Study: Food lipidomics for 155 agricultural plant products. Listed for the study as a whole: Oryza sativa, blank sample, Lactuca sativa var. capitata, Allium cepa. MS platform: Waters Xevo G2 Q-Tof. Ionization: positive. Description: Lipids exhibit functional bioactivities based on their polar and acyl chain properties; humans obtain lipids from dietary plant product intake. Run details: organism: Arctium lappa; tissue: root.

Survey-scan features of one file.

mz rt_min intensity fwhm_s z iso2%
275.199 1.42 3.4e2 3 - -
170.129 1.42 8.0e2 3 1 -
149.929 1.42 5.3e2 2 - -
197.003 1.42 4.4e2 2 - -
149.027 1.42 3.9e2 2 - -
293.216 1.43 4.5e2 2 - -
171.151 1.43 2.8e2 4 - -
179.145 1.44 4.9e2 3 - -
207.154 1.44 3.1e2 1 - -
190.959 1.45 6.6e2 5 - -
144.984 1.45 4.5e2 2 - -
157.090 1.45 3.9e2 2 - -
279.232 1.45 7.2e2 4 - -
279.161 1.47 2.8e2 3 - -
353.274 1.48 3.3e2 2 - -
518.338 1.48 3.0e2 1 - -
182.985 1.48 2.8e2 1 - -
277.214 1.49 8.8e2 2 - -
518.308 1.49 2.7e2 2 - -
147.932 1.50 8.3e2 8 - -
118.088 1.50 3.1e2 3 - -
149.022 1.51 5.3e2 3 - -
295.231 1.51 4.0e2 2 - -
277.219 1.51 6.5e2 2 - -
188.957 1.52 7.0e2 3 - -
149.932 1.53 9.4e2 19 - -
170.128 1.53 3.9e2 3 - -
353.265 1.53 3.5e2 2 - -
199.168 1.54 3.2e2 2 - -
146.982 1.54 5.9e2 1 - -
691.499 1.54 2.9e2 1 - -
197.005 1.55 2.8e2 2 - -
149.024 1.56 3.7e2 2 - -
190.959 1.56 7.3e2 4 - -
118.088 1.56 3.1e2 1 - -
146.978 1.57 4.5e2 1 - -
241.206 1.57 2.7e2 4 - -
144.982 1.57 5.8e2 4 - -
521.351 1.59 5.1e2 2 - -
279.173 1.59 3.1e2 2 - -
316.291 1.59 4.2e2 1 - -
144.985 1.61 6.0e2 2 - -
301.213 1.61 4.1e2 2 - -
171.150 1.61 3.1e2 5 - -
199.170 1.61 3.6e2 2 - -
316.283 1.62 3.7e2 2 - -
170.129 1.62 4.9e2 3 - -
144.987 1.64 3.8e2 3 - -
241.205 1.64 3.7e2 2 - -
188.954 1.65 5.8e2 2 - -
149.025 1.66 4.4e2 2 - -
352.315 1.66 3.8e2 1 - -
153.122 1.66 2.8e2 2 - -
287.219 1.67 3.0e2 1 - -
207.164 1.67 2.9e2 2 - -
295.235 1.68 3.2e2 3 - -
147.929 1.69 7.9e2 3 - -
295.221 1.69 6.9e2 2 - -
155.972 1.70 3.4e2 2 - -
295.226 1.71 6.8e2 3 - -
190.955 1.71 7.6e2 2 - -
1276.047 1.71 3.0e2 2 - -
326.376 1.72 3.4e2 2 - -
149.020 1.72 2.8e2 2 - -
151.123 1.72 2.7e2 1 - -
217.105 1.73 3.3e2 2 - -
305.249 1.74 3.2e2 1 - -
199.169 1.74 3.8e2 3 - -
129.102 1.74 3.6e2 2 - -
521.333 1.75 6.3e2 2 1 -
828.531 1.75 3.5e2 2 1 -
714.494 1.75 4.5e2 2 - -
146.981 1.75 2.8e2 3 - -
277.218 1.75 2.8e2 1 - -
170.126 1.75 5.1e2 3 - -
118.084 1.75 3.2e2 3 - -
279.226 1.76 2.9e2 1 - -
274.157 1.77 8.9e2 4 - -
275.160 1.77 3.7e2 1 - -
546.347 1.78 8.1e2 4 - -
512.417 1.78 3.0e2 2 - -
188.954 1.78 7.9e2 5 - -
690.506 1.78 3.7e2 4 - -
532.356 1.78 5.8e2 4 - -
714.499 1.78 4.5e2 3 - -
574.367 1.79 8.6e2 3 - -
190.954 1.79 5.8e2 3 - -
547.347 1.79 5.2e2 3 - -
533.356 1.79 4.8e2 4 - -
118.087 1.81 5.1e2 3 - -
995.309 1.84 2.7e2 2 - -
995.820 1.84 7.2e2 2 2 -
995.562 1.84 6.3e2 2 - -
996.295 1.84 5.5e2 2 - -
170.128 1.84 4.4e2 2 - -
119.090 1.84 3.2e2 2 - -
620.390 1.84 2.7e2 2 - -
520.327 1.85 5.6e2 1 - -
545.337 1.85 4.4e2 2 - -
199.172 1.86 3.2e2 4 - -
188.958 1.86 6.9e2 4 - -
170.126 1.87 4.8e2 1 - -
118.086 1.87 3.7e2 2 - -
520.338 1.87 3.3e2 1 - -
300.286 1.87 3.1e2 2 - -
207.164 1.87 2.7e2 3 - -
289.273 1.88 3.4e2 2 - -
228.193 1.88 2.7e2 2 - -
190.961 1.89 5.6e2 2 - -
205.090 1.89 3.1e2 2 - -
171.154 1.89 3.1e2 2 - -
144.980 1.89 3.7e2 1 - -
197.003 1.89 2.7e2 3 - -
344.316 1.90 5.8e2 2 - -
335.258 1.90 7.4e2 1 - -
454.291 1.90 7.5e2 1 - -
497.339 1.91 7.1e2 6 - -
171.147 1.91 7.2e2 2 - -
391.285 1.91 3.4e2 2 - -
305.246 1.91 3.4e2 3 - -
455.300 1.91 3.2e2 2 - -
828.547 1.91 2.9e2 2 - -
497.327 1.92 2.9e2 2 - -
712.487 1.92 2.7e2 2 - -
830.556 1.93 3.2e2 4 - -
831.545 1.94 2.9e2 2 - -
144.982 1.94 7.8e2 2 - -
169.086 1.94 3.0e2 2 - -
170.130 1.95 8.4e2 4 - -
992.308 1.95 6.3e2 2 - -
1275.726 1.95 2.7e2 3 - -
454.301 1.95 5.9e2 2 - -
190.960 1.96 8.7e2 4 - -
459.167 1.96 4.4e2 5 - -
1322.091 1.96 2.9e2 1 - -
398.326 1.99 4.5e2 4 - -
163.150 1.99 3.1e2 4 - -
359.270 2.00 3.4e2 4 - -
207.160 2.00 2.8e2 3 - -
188.963 2.01 7.8e2 4 - -
169.130 2.01 6.9e2 3 - -
281.245 2.01 2.8e2 3 - -
199.168 2.02 5.7e2 4 - -
149.937 2.02 3.1e2 5 - -
118.088 2.04 3.5e2 6 - -
207.156 2.04 2.9e2 3 - -
149.020 2.04 3.1e2 1 - -
147.931 2.05 8.9e2 4 - -
144.982 2.05 4.5e2 4 - -
457.344 2.06 9.1e2 4 1 -
674.442 2.06 5.0e2 3 1 -
1275.708 2.06 3.9e2 1 - -
149.932 2.06 8.8e2 7 - -
190.958 2.06 6.5e2 3 - -
169.126 2.06 3.0e2 1 - -
171.145 2.07 3.5e2 2 - -
129.103 2.08 2.8e2 5 - -
190.955 2.08 6.4e2 2 - -
190.961 2.09 7.3e2 3 - -
169.137 2.09 3.0e2 3 - -
319.299 2.09 7.5e2 3 - -
242.249 2.09 3.1e2 4 - -
188.958 2.10 7.2e2 8 - -
144.984 2.10 4.7e2 2 - -
147.932 2.10 8.0e2 9 - -
319.211 2.10 7.3e2 2 - -
295.224 2.10 4.5e2 3 - -
300.287 2.10 4.5e2 2 - -
412.382 2.10 3.4e2 1 - -
392.307 2.10 3.1e2 3 - -
1276.364 2.11 2.9e2 2 - -
354.335 2.12 3.8e2 3 - -
312.366 2.12 5.3e2 5 1 -
429.394 2.12 3.1e2 4 - -
785.393 2.13 6.3e2 2 - -
589.372 2.16 6.1e2 4 - -
1131.751 2.16 5.4e2 3 - -
691.248 2.16 5.3e2 6 - -
384.316 2.16 4.4e2 4 - -
512.330 2.16 3.3e2 3 - -
674.434 2.16 3.1e2 4 - -
714.521 2.21 3.5e2 7 - -
170.133 2.22 4.6e2 4 - -
199.172 2.22 3.6e2 9 - -
190.956 2.22 5.4e2 4 - -
300.290 2.22 4.7e2 5 - -
566.247 2.22 4.2e2 2 - -
826.513 2.22 3.5e2 3 - -
147.936 2.24 3.2e2 6 - -
338.282 2.25 5.8e2 5 - -
461.179 2.25 4.1e2 6 - -
393.241 2.26 9.4e2 5 - -
265.250 2.26 4.6e2 5 - -
391.291 2.26 3.3e2 6 - -
149.024 2.28 4.5e2 9 - -
118.090 2.28 3.0e2 8 - -
650.443 2.30 3.9e2 8 - -
338.265 2.30 3.5e2 5 - -
188.966 2.30 3.0e2 4 - -
463.178 2.30 2.7e2 5 - -
